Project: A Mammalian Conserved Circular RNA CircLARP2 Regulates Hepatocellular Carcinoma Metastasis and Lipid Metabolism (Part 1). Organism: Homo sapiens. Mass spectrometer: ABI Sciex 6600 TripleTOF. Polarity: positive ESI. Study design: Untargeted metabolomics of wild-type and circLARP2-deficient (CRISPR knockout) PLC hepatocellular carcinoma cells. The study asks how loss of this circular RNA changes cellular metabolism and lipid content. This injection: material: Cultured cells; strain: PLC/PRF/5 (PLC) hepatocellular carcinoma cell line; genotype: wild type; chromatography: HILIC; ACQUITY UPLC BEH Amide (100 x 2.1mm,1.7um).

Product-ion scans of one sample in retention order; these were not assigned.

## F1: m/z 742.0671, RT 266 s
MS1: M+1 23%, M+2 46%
377.0629 999
208.0136 618
475.0453 345
305.9861 279
546.1282 220
403.9645 56
176.8781 40
178.8722 24
234.9151 24
405.9581 24
445.8812 24
176.8725 16
180.8661 16
210.0147 16
236.9180 16
307.9853 16
374.8341 16
375.8850 16
375.8986 16
445.9019 16
447.9041 16
447.9993 16
644.0934 16
546.1873 16

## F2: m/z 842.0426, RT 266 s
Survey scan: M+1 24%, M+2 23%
477.0351 999
475.0392 855
548.1102 641
377.0656 487
405.9637 409
379.0547 407
646.0707 390
546.0986 365
403.9730 319
575.0315 307
208.0177 250
644.1005 233
305.9935 214
646.0564 165
307.9804 161
744.0786 152
573.0182 144
673.0092 103
644.0792 101
672.9691 100
210.0086 88
476.0627 88
378.0595 71
548.0345 70
176.8725 53
209.0262 53
433.0144 53
443.8983 53
476.0229 53
531.0197 53
547.1204 53
742.0944 53
334.9146 35
377.8765 35
378.0841 35
476.9523 35

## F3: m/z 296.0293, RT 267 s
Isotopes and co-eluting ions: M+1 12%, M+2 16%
165.9620 999

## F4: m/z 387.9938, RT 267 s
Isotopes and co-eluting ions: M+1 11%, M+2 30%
208.0177 999
192.0302 229
136.9406 115
129.0510 57

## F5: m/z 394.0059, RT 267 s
296.0272 999
165.9620 106
165.9692 63
278.0171 63
208.0217 42
295.1285 42
136.9341 21
210.0127 21
223.9751 21
224.9646 21
278.0429 21
296.0659 21

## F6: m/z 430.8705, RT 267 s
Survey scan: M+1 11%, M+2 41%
136.9406 999
234.9215 49

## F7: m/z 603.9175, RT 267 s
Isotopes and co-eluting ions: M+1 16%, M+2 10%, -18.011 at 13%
210.0127 999
208.0116 952
307.9903 470
305.9959 285
236.9202 217
309.9812 187
176.8706 161
138.9376 150
136.9406 133
178.8778 116
212.0131 116
405.9694 92
405.9496 69
406.0062 69
407.9566 69
209.0059 46
210.8668 46
234.9151 46
238.9164 46
265.9805 46
306.0181 46
308.9997 46
334.8915 46
40.9597 23
94.9315 23
112.8889 23
176.8893 23
211.0035 23
211.0117 23
234.9366 23
235.9241 23
238.8969 23
238.9273 23
241.9866 23
263.9676 23
305.0380 23

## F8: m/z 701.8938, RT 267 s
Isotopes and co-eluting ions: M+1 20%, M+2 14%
405.9581 999
307.9878 821
407.9680 600
305.9886 519
210.0107 440
208.0075 416
236.9202 301
334.8889 266
403.9645 254
309.9836 152
336.8848 140
234.9172 139
176.8800 127
332.9015 124
212.0090 105
336.9055 105
136.9406 84
178.8722 84
238.9164 84
445.9019 84
503.9560 84
138.9426 63
361.9424 63
363.9395 63
404.9649 63
461.9426 63
505.9200 63
209.0140 42
209.0282 42
211.0076 42
238.8947 42
292.8805 42
292.8901 42
306.9800 42
307.0021 42
308.9948 42

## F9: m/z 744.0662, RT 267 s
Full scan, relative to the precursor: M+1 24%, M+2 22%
379.0574 999
377.0602 897
208.0136 849
477.0443 373
305.9935 317
210.0147 312
548.1299 240
477.0689 224
475.0392 211
307.9878 197
475.0668 140
546.1183 126
308.0026 118
156.0405 95
378.0759 95
403.9673 95
405.9723 95
433.0202 95
433.0465 95
176.8743 71
209.0140 71
405.9892 71
450.0659 71
548.0214 71
156.0528 47
178.8722 47
281.0172 47
405.9439 47
476.0382 47
136.9324 24
351.9866 24
378.9289 24
379.3557 24
403.9419 24
433.0816 24
449.9913 24

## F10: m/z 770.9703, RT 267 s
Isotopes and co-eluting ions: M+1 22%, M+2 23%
475.0423 999
477.0382 881
405.9723 815
377.0574 661
403.9730 579
208.0096 564
305.9910 541
379.0656 495
307.9853 466
574.9978 180
575.0281 178
210.0086 158
503.9465 156
443.9101 87
573.0215 76
176.8743 61
334.8915 59
501.9328 55
433.0114 54
443.8805 53
572.9980 53
573.0417 53
136.9390 43
176.8912 43
234.9151 43
236.9115 43
332.8938 43
334.9120 43
361.9478 43
378.0704 43
404.9677 43
476.0351 43
672.9836 43
307.0169 32
378.0786 32
473.5733 32

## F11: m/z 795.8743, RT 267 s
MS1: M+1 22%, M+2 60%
403.9673 999
305.9935 385
501.9453 313
332.9015 302
599.9381 229
430.8590 96
208.0258 94
234.9237 76
475.0423 44
477.0597 44
528.8524 44
136.9390 30
402.7312 30
430.8911 30
477.0229 30
528.8136 30
501.8981 29
136.9472 15
176.8762 15
210.0086 15
241.9888 15
359.8842 15
379.0739 15
405.9439 15
405.9779 15
408.3967 15
430.9816 15
475.0055 15
528.9460 15
573.0485 15
697.9154 15

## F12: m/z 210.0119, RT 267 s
40.9623 999
87.0463 25

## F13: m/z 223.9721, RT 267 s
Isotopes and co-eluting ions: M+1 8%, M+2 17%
138.0528 999

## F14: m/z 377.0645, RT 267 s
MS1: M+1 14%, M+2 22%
208.0095 999
136.9389 15
178.8740 15

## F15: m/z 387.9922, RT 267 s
208.0115 999
192.0496 210
136.9373 144
89.0572 29
101.0626 29
111.0436 29
136.9488 29
192.0223 29

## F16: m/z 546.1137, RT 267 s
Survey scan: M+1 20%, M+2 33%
208.0115 999
377.0654 25
207.3716 16

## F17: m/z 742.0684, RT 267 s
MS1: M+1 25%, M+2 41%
377.0627 999
208.0155 698
475.0390 346
546.1049 201
305.9958 193
546.1411 163
403.9643 74
403.9869 27
176.8724 20
448.0050 20
544.4183 20
178.8740 14
234.9085 14
375.8984 14
376.9317 14
473.5486 14
573.0212 14
644.0859 14

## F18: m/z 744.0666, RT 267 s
377.0545 999
379.0655 782
208.0135 726
210.0126 430
477.0318 354
305.9983 299
548.1230 235
307.9975 214
475.0573 196
546.1345 185
548.0934 166
378.0757 112
176.8761 90
405.9749 90
433.0375 90
94.9356 45
156.0405 45
176.8668 45
176.8873 45
209.0078 45
209.0301 45
263.9720 45
281.0030 45
306.9897 45
361.9503 45
361.9663 45
403.9473 45
403.9699 45
443.8862 45
448.0140 45
476.0502 45
646.0632 45
136.9406 22
178.8758 22
361.9743 22
375.8957 22

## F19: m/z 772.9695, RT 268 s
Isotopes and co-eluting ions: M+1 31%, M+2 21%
477.0533 999
379.0709 667
405.9636 661
479.0350 595
377.0545 405
307.9876 364
176.8743 276
407.9876 267
208.0095 266
305.9909 226
475.0237 210
210.0085 169
381.0571 169
403.9643 169
445.9136 169
575.0278 169
577.0278 169
577.0480 169
308.0172 168
176.8836 126
307.0020 126
309.9711 126
361.9556 126
443.9040 126
516.9597 126
575.0110 126
475.0696 125
263.9789 84
334.8913 84
377.0381 84
378.0620 84
433.0405 84
435.0224 84
445.8809 84
478.0390 84
478.0636 84

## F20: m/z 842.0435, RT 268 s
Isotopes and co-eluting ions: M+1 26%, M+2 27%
477.0441 999
548.1099 610
475.0543 552
377.0627 516
379.0545 393
546.1180 377
208.0095 266
575.0278 260
646.0811 224
405.9579 219
305.9786 217
644.1109 182
403.9784 175
744.0591 162
573.0112 143
307.9852 139
476.0410 120
210.0126 118
672.9833 81
433.0288 79
176.8668 73
531.0259 73
378.0703 59
514.9520 59
515.0030 59
628.9866 59
700.0773 59
742.0787 59
548.0474 57
176.8836 44
443.9040 44
547.1069 44
547.1332 44
602.0771 44
612.9248 44
612.9596 44

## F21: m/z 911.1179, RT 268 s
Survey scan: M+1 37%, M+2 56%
546.1147 999
475.0482 711
377.0654 428
644.0753 337
813.1428 256
715.1751 230
742.0595 181
573.0280 136
573.0045 96
208.0155 94
403.9615 94
305.9835 40
712.9296 30
911.1296 30
178.8664 20
374.8258 20
403.9840 20
477.0502 20
546.0129 20
548.1066 20
616.9356 20
643.8755 20
644.1680 20
176.8724 10
208.0419 10
210.0004 10
404.0038 10
473.5516 10
516.9565 10
519.0738 10
543.8381 10
544.3757 10
545.8784 10
714.8895 10
714.9271 10
741.8337 10

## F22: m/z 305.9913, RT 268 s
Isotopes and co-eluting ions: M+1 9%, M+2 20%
208.0095 999
118.0833 540
189.1319 303
130.0891 111
172.1039 111
60.0533 83
136.9455 83
58.0631 55
70.0632 55

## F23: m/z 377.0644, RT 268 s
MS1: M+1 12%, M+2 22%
208.0115 999
136.9373 16

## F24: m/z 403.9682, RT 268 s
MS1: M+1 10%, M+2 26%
208.0155 999
136.9389 73

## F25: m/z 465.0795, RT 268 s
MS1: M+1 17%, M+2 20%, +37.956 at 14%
296.0295 999
208.0135 284
165.9673 59
278.0076 27
136.9356 18
209.0200 18
278.0287 18
295.1187 18

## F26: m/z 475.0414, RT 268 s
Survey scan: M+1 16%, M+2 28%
208.0135 999

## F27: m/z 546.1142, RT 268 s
208.0135 999
377.0572 29

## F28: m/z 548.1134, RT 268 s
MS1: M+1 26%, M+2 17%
208.0155 999
210.0105 949
209.0119 71
379.0737 46
281.0124 45
156.0387 30
377.0463 18
379.0436 18
40.9605 12

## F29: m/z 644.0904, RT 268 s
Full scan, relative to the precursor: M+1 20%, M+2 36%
208.0155 999
377.0654 544
305.9958 72
475.0298 42
546.0917 32
546.1213 32
178.8758 19
176.8705 13
210.0085 13
261.9349 13
375.9066 13
448.0080 13

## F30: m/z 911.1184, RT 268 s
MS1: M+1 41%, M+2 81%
546.1147 999
475.0359 472
644.0895 319
377.0600 246
715.1639 213
813.1748 166
742.0901 153
573.0045 106
208.0115 99
403.9530 53
305.9860 50
403.9925 44
306.0032 26
911.1126 26
573.0650 26
306.0130 13

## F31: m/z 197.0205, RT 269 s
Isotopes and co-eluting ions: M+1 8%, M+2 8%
152.9298 999

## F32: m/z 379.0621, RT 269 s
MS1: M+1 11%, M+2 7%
210.0105 999
208.0114 633
40.9605 316
209.0138 85
281.0194 57
136.9389 28
209.0199 28
297.0312 28

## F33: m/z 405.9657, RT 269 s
208.0114 999
210.0105 588
94.9287 285
40.9605 119
176.8761 113
136.9406 97
138.9359 82
218.1313 37
209.0240 25
218.1459 25
263.9742 25
209.9270 12
245.9746 12

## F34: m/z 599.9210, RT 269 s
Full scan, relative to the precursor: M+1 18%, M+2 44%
208.0114 999
305.9908 401
234.9106 294
136.9406 110
403.9670 88
403.9783 66
176.8798 44
210.0044 44
261.9212 44
332.9064 44
430.9754 44
209.0138 22
210.0207 22
234.1875 22
241.9930 22
305.0206 22
332.8782 22
430.9987 22

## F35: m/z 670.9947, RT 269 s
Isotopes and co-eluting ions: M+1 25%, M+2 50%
208.0195 999
377.0544 703
305.9883 644
475.0481 204
403.9698 124
234.9213 110
136.9438 37
176.8667 37
176.8798 37
403.9924 37
178.8720 19
332.8807 19
375.8956 19
403.8992 19
414.7679 19

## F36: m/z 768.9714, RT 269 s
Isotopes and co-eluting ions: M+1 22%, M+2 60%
403.9642 999
475.0388 892
377.0653 673
305.9834 615
208.0195 485
573.0211 245
475.0787 242
234.9106 123
332.8833 123
379.0709 123
670.9869 123
176.8705 61
404.0037 61
430.9987 61
465.0916 61
498.9962 61
501.9167 61
573.0447 61
671.0416 61

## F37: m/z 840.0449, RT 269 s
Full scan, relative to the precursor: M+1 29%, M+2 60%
475.0358 999
377.0517 622
546.0982 443
644.1072 262
403.9642 261
305.9982 191
573.0178 164
644.1286 143
208.0216 141
742.0594 115
742.0977 115
305.9760 92
573.0380 92
670.9651 70
742.0364 70
546.1770 46
644.0430 46
136.9389 23
499.9981 23
501.9418 23
573.0783 23
573.1557 23
610.9572 23
670.0118 23
670.9396 23
670.9833 23
671.0015 23
671.0525 23
780.0119 23

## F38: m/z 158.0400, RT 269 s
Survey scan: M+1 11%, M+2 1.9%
40.9632 999
72.0842 223
58.0685 112

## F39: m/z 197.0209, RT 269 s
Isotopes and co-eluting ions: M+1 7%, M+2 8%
152.9263 999
40.9614 500

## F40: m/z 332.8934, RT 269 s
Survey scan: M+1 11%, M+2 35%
136.9389 999
136.5150 33
216.0258 33
